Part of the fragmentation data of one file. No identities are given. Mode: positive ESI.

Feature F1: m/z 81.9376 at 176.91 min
mz <- c(67.0410, 55.3676, 67.0679)
intensity <- c(100, 7, 5)

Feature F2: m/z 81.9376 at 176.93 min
mz <- c(67.0411, 65.0400, 40.9870, 55.0528, 41.0375, 70.9413)
intensity <- c(100, 59, 34, 16, 16, 5)

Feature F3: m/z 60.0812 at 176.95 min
mz <- c(44.0498, 43.0181, 60.0810, 45.0574, 42.0339, 40.9873)
intensity <- c(100, 38, 33, 15, 9, 7)

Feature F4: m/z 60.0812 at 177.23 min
mz <- c(44.0498, 45.0580, 42.0346, 43.0178, 60.0817, 44.0129)
intensity <- c(100, 28, 18, 12, 11, 5)

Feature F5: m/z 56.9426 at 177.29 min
mz <- c(56.9424, 42.0335)
intensity <- c(100, 7)

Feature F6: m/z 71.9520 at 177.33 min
mz <- c(57.0574, 71.9529, 56.0497, 42.0335, 55.9352, 55.0543, 43.9526, 44.0498, 55.9573, 57.2394)
intensity <- c(100, 76, 71, 54, 42, 32, 21, 19, 6, 4)

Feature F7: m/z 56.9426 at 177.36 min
mz <- c(56.9426, 42.9561, 41.0264, 42.0326)
intensity <- c(100, 9, 2, 1)

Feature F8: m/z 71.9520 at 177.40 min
mz <- c(57.0582, 55.0545, 42.0339, 71.9519, 56.0500, 55.9342, 44.0502, 53.0394, 55.3661)
intensity <- c(100, 80, 77, 76, 42, 26, 23, 14, 7)

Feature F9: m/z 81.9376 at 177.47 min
mz <- c(55.9350, 81.9355, 77.0360, 53.9386, 40.9863, 43.0432, 67.0395)
intensity <- c(100, 68, 65, 54, 47, 33, 15)

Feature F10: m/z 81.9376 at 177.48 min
mz <- c(40.9882, 51.9857)
intensity <- c(100, 49)

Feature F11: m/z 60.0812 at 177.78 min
mz <- c(44.0500, 45.0578, 43.0179, 60.0803, 49.9870, 43.0297, 42.0331)
intensity <- c(100, 47, 16, 11, 8, 4, 4)

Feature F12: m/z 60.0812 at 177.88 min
mz <- c(44.0499, 43.0181, 42.0348, 45.0578, 60.0796, 44.0156, 43.9848)
intensity <- c(100, 65, 36, 24, 23, 10, 9)

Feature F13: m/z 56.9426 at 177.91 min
mz <- c(55.9347, 56.9651, 56.9424)
intensity <- c(100, 30, 22)

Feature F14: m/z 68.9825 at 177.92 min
mz <- c(41.0397, 55.9339, 42.0336, 40.9871, 52.9420, 41.0692)
intensity <- c(100, 57, 57, 28, 6, 4)

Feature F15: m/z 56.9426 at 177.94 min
mz <- c(55.9347, 56.9650, 56.9424)
intensity <- c(100, 40, 26)

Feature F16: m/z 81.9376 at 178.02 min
mz <- c(67.0432, 55.0177, 40.9888, 54.9466)
intensity <- c(100, 51, 43, 40)

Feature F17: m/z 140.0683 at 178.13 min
mz <- c(54.9470, 96.0779, 83.9302, 81.0554, 55.9808, 95.9738, 68.9875, 108.9578, 80.9434, 84.9848)
intensity <- c(100, 80, 65, 18, 12, 11, 10, 10, 9, 8)

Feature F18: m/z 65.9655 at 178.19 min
mz <- c(65.9653, 49.9860)
intensity <- c(100, 5)

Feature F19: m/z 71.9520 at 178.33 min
mz <- c(57.0576, 42.0343, 55.0551, 71.9527, 55.9350, 56.0502, 43.0550, 55.9566, 70.0647, 53.0409)
intensity <- c(100, 80, 72, 72, 34, 19, 15, 8, 5, 4)

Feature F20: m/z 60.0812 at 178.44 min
mz <- c(44.0500, 43.0183, 45.0574, 60.0800, 42.0355)
intensity <- c(100, 16, 15, 9, 3)

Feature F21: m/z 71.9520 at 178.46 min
mz <- c(57.0568, 71.9526, 55.9343, 56.0492, 55.0546, 43.0553, 42.0339, 44.0497, 53.0382, 42.0786)
intensity <- c(100, 83, 51, 49, 27, 27, 22, 21, 4, 3)

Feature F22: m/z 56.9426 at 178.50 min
mz <- c(56.9422, 42.0334, 54.9373)
intensity <- c(100, 14, 12)

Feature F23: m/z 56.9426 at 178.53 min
mz <- c(56.9416, 42.0321)
intensity <- c(100, 7)

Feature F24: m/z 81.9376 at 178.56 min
mz <- c(49.9866, 67.0418, 40.9885, 67.9515, 40.0174)
intensity <- c(100, 82, 76, 34, 34)

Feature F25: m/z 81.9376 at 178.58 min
mz <- c(40.0027, 40.9877, 54.0426, 67.9511, 52.0199, 41.0379, 54.0338, 79.0549)
intensity <- c(100, 56, 36, 33, 30, 24, 24, 9)

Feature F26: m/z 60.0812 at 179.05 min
mz <- c(44.0501, 43.0184, 45.0575, 42.0342, 49.9875, 43.1911, 60.0790)
intensity <- c(100, 46, 40, 16, 5, 4, 4)

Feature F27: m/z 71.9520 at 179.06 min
mz <- c(71.9517, 56.0490, 57.0574, 55.0548, 42.0342, 44.0503, 44.9931, 58.0642, 42.2767, 56.2696)
intensity <- c(100, 76, 76, 68, 47, 28, 5, 4, 4, 3)

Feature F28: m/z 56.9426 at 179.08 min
mz <- c(56.9414, 41.0396, 41.0261)
intensity <- c(100, 14, 7)

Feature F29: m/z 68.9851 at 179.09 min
mz <- c(42.0341, 68.9839)
intensity <- c(100, 10)

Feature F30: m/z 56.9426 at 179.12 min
mz <- c(55.9344, 56.9652, 56.9419, 56.0488, 55.9621, 56.9925)
intensity <- c(100, 37, 36, 6, 1, 1)

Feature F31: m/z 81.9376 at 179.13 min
mz <- c(40.9878, 67.0414, 55.9338, 55.0548)
intensity <- c(100, 44, 12, 11)

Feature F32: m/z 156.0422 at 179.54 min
mz <- c(83.9346, 56.9425, 52.9410, 54.9858, 51.9406, 42.9848, 83.0702, 112.0486, 49.9443, 83.9707)
intensity <- c(100, 70, 53, 47, 33, 28, 23, 21, 20, 5)

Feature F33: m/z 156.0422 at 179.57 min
mz <- c(111.9853, 97.9346, 98.9587, 51.9392, 72.9352, 97.9569, 113.0754)
intensity <- c(100, 85, 60, 58, 45, 9, 9)

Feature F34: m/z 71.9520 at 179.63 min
mz <- c(71.9521, 42.0344, 57.0577, 44.0499, 56.0501, 55.0545, 55.9349, 43.9523, 55.8191)
intensity <- c(100, 86, 55, 36, 23, 20, 12, 7, 5)

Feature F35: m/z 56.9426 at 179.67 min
mz <- c(55.9348, 56.9655, 56.9425, 56.0491, 57.0444)
intensity <- c(100, 38, 17, 2, 1)

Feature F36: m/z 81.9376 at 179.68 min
mz <- c(67.0406)
intensity <- c(100)

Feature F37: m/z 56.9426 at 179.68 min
mz <- c(56.9422, 42.0346, 41.0376)
intensity <- c(100, 15, 6)

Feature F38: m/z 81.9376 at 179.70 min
mz <- c(67.0407, 40.9878, 49.9886)
intensity <- c(100, 72, 20)

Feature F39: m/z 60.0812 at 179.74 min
mz <- c(44.0497, 43.0175, 45.0575, 42.0335, 58.0649, 60.0790, 43.1928)
intensity <- c(100, 40, 38, 19, 9, 5, 4)

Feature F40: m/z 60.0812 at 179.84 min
mz <- c(44.0500, 43.0187, 45.0576, 60.0812, 42.0340)
intensity <- c(100, 23, 17, 13, 12)

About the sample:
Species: Homo sapiens
Instrument: 6545 Q-TOF LC/MS
Sample: dose: 25 uL injection
Dataset: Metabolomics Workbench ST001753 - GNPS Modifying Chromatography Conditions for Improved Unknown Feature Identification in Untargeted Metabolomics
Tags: GNPS
Repository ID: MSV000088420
